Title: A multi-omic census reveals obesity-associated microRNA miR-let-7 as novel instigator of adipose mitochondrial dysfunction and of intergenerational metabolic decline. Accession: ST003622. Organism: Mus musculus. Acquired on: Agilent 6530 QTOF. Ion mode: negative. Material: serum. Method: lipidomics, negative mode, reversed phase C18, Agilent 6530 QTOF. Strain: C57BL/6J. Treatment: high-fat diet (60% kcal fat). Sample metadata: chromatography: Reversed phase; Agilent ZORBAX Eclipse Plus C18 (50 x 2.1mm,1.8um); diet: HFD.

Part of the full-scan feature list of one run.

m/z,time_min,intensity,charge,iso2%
870.576,5.16,1.3e4,1,-
1598.131,5.16,1.2e4,1,52
790.543,5.16,9.9e3,1,-
1622.132,5.17,1.5e4,1,55
900.590,5.17,6.7e3,1,-
918.549,5.17,4.8e3,1,-
840.578,5.18,1.0e6,1,-
840.799,5.18,7.6e4,-,-
1646.132,5.18,8.8e3,1,61
766.540,5.19,1.6e4,1,-
894.565,5.19,1.1e4,1,-
946.579,5.19,9.9e3,1,-
826.561,5.19,6.9e3,1,-
804.571,5.19,4.3e3,1,-
922.579,5.21,2.3e4,1,-
789.613,5.21,7.3e3,-,-
339.330,5.24,5.1e3,1,-
744.597,5.29,3.8e3,1,-
714.509,5.30,4.9e4,1,12
796.514,5.30,8.3e3,1,14
365.345,5.31,6.2e3,1,-
792.576,5.32,3.4e4,1,15
890.592,5.33,3.5e4,1,-
762.510,5.35,3.0e5,1,13
866.592,5.35,1.3e5,1,-
614.538,5.36,2.2e4,1,10
948.594,5.36,9.5e3,1,-
552.502,5.36,5.2e3,1,-
845.516,5.36,1.5e4,-,-
554.516,5.36,1.1e4,1,-
846.536,5.36,4.9e3,-,-
738.509,5.37,1.2e5,1,-
820.515,5.37,1.4e4,1,-
845.587,5.37,1.0e4,-,-
768.555,5.37,4.6e3,-,-
842.592,5.39,2.4e5,1,-
924.594,5.40,2.0e4,1,24
582.512,5.40,7.7e3,1,15
565.449,5.40,4.2e3,1,-
655.424,5.40,4.1e3,1,19
1006.597,5.41,4.5e3,1,-
637.471,5.44,6.0e3,1,14
830.592,5.45,2.0e4,1,18
387.029,5.45,4.2e3,-,-
157.001,5.45,4.9e3,-,-
740.525,5.48,7.3e4,1,13
822.537,5.48,1.0e4,1,-
746.519,5.49,4.4e3,-,-
878.597,5.50,6.8e3,1,-
824.579,5.50,6.6e3,1,-
818.593,5.51,4.3e5,1,13
788.525,5.51,7.3e4,1,15
854.592,5.51,1.3e4,1,-
744.556,5.51,7.7e3,1,-
848.587,5.51,6.2e3,1,-
1578.162,5.51,6.0e3,1,54
804.581,5.51,3.7e3,1,38
900.595,5.52,2.8e4,1,18
871.537,5.52,4.2e3,-,-
764.525,5.53,1.8e5,1,12
872.566,5.53,6.1e3,1,-
846.528,5.54,2.0e4,1,-
850.597,5.58,4.6e3,1,-
826.597,5.60,1.1e4,1,-
786.611,5.60,7.7e3,1,-
982.597,5.60,5.5e3,1,27
726.590,5.60,8.3e3,1,21
353.345,5.60,4.0e3,1,-
381.012,5.62,6.3e3,1,-
841.596,5.62,4.4e3,-,-
223.024,5.64,3.5e4,1,-
201.039,5.64,7.2e3,-,-
305.026,5.64,2.4e4,1,-
194.992,5.64,1.4e4,-,-
387.029,5.64,9.1e3,1,-
157.000,5.64,5.2e3,-,-
463.015,5.66,4.8e3,-,-
239.100,5.67,4.0e3,1,-
698.514,5.68,1.2e4,1,-
828.519,5.69,2.2e4,1,-
746.515,5.71,1.4e5,1,-
716.524,5.71,9.3e3,1,-
876.613,5.71,3.9e3,1,-
752.527,5.71,3.7e3,-,-
852.612,5.72,9.8e3,1,24
1008.613,5.72,5.6e3,1,28
804.518,5.73,1.3e4,1,-
722.514,5.74,1.0e5,1,-
626.538,5.74,7.2e3,1,21
596.528,5.75,1.4e5,1,10
536.507,5.75,1.4e4,1,9
700.527,5.75,4.2e3,1,15
1002.598,5.75,3.9e3,1,20
926.611,5.76,3.4e4,1,-
767.543,5.77,3.8e3,1,-
748.529,5.78,8.7e4,1,-
1630.195,5.78,1.4e4,1,60
898.588,5.78,1.1e4,1,-
830.579,5.78,1.1e4,-,-
820.575,5.78,4.5e3,-,-
844.609,5.79,1.1e6,1,15
844.835,5.79,8.4e4,-,-
770.571,5.79,1.7e4,1,-
874.618,5.79,1.0e4,1,-
904.630,5.79,5.7e3,1,25
928.621,5.80,6.5e3,-,-
234.979,5.81,4.5e3,1,-
644.531,5.81,3.7e3,1,-
724.528,5.82,3.0e4,1,-
892.608,5.83,1.8e5,1,17
1654.194,5.83,9.9e3,1,53
832.601,5.83,4.9e3,1,-
974.610,5.84,4.7e3,1,-
794.571,5.84,1.4e4,1,-
922.584,5.84,9.0e3,1,-
752.600,5.84,3.7e3,1,-
868.609,5.85,8.7e5,1,16
772.530,5.85,5.6e4,1,19
1678.194,5.85,8.0e3,1,66
854.585,5.85,7.5e3,1,25
830.544,5.89,5.2e3,-,-
950.610,5.89,2.8e4,1,-
817.643,5.89,6.7e3,-,-
804.612,5.89,4.7e3,1,-
750.539,5.91,1.4e4,1,-
591.428,5.91,7.3e3,1,-
1032.613,5.93,4.2e3,1,-
742.541,5.97,1.6e5,1,11
824.543,5.97,2.6e4,1,15
772.628,5.97,6.5e3,1,-
820.606,5.98,1.8e4,1,18
895.625,5.98,9.1e3,1,-
598.543,6.00,2.0e4,1,11
367.361,6.01,1.8e4,1,-
790.540,6.02,8.2e4,1,17
766.541,6.03,3.5e5,1,13
848.544,6.04,4.7e4,1,14
930.553,6.05,5.2e3,1,23
870.624,6.06,1.6e5,1,16
642.569,6.06,1.1e4,1,15
769.551,6.06,8.7e3,-,-
952.625,6.07,2.1e4,1,19
582.547,6.07,5.8e3,1,-
700.530,6.08,8.0e3,1,-
1034.626,6.08,6.8e3,1,22
473.402,6.11,3.7e4,1,-
561.453,6.11,3.9e3,1,-
858.623,6.13,8.2e3,1,20
843.660,6.15,1.6e4,-,-
793.560,6.15,4.5e3,-,-
846.624,6.18,1.5e5,1,15
928.626,6.19,2.0e4,1,23
1010.628,6.19,6.2e3,-,-
882.623,6.20,5.9e3,1,25
869.664,6.23,1.9e4,-,-
769.560,6.23,6.1e3,1,10
915.601,6.24,7.3e3,1,24
814.642,6.27,4.9e4,1,-
854.628,6.27,5.3e3,1,-
754.621,6.28,5.6e4,1,15
831.657,6.28,6.7e3,1,18
790.596,6.28,6.1e3,1,-
896.642,6.30,1.5e4,1,-
487.381,6.30,8.3e3,1,11
857.670,6.34,6.9e3,-,-
561.454,6.34,4.9e3,1,19
726.546,6.36,1.7e4,1,-
744.556,6.37,1.2e4,1,14
938.556,6.37,4.1e3,1,-
774.545,6.37,9.3e4,1,-
856.550,6.37,1.6e4,1,-
858.667,6.37,3.9e3,-,-
381.376,6.38,7.0e3,-,-
832.548,6.40,1.6e4,1,-
750.545,6.41,8.7e4,1,-
914.555,6.41,4.5e3,-,-
728.560,6.42,2.0e4,1,12
810.563,6.42,4.4e3,1,20
816.651,6.44,1.8e4,1,-
776.560,6.45,7.4e4,1,-
858.566,6.45,1.3e4,1,-
954.642,6.45,5.1e3,-,-
624.559,6.47,2.2e4,1,16
752.560,6.47,6.7e4,1,12
872.640,6.47,2.8e4,1,18
834.563,6.47,1.2e4,1,18
916.569,6.47,3.8e3,1,27
621.476,6.50,7.0e3,-,-
842.671,6.53,2.5e4,1,-
840.657,6.54,2.2e4,1,-
922.658,6.54,6.9e3,1,-
920.642,6.54,6.0e3,1,-
780.636,6.55,2.8e4,1,17
896.641,6.55,2.0e4,1,-
771.637,6.58,4.0e3,1,19
845.676,6.59,1.1e5,1,16
605.480,6.59,2.6e4,1,11
927.678,6.59,2.0e4,1,19
1009.680,6.59,7.0e3,1,25
1091.684,6.59,3.9e3,-,-
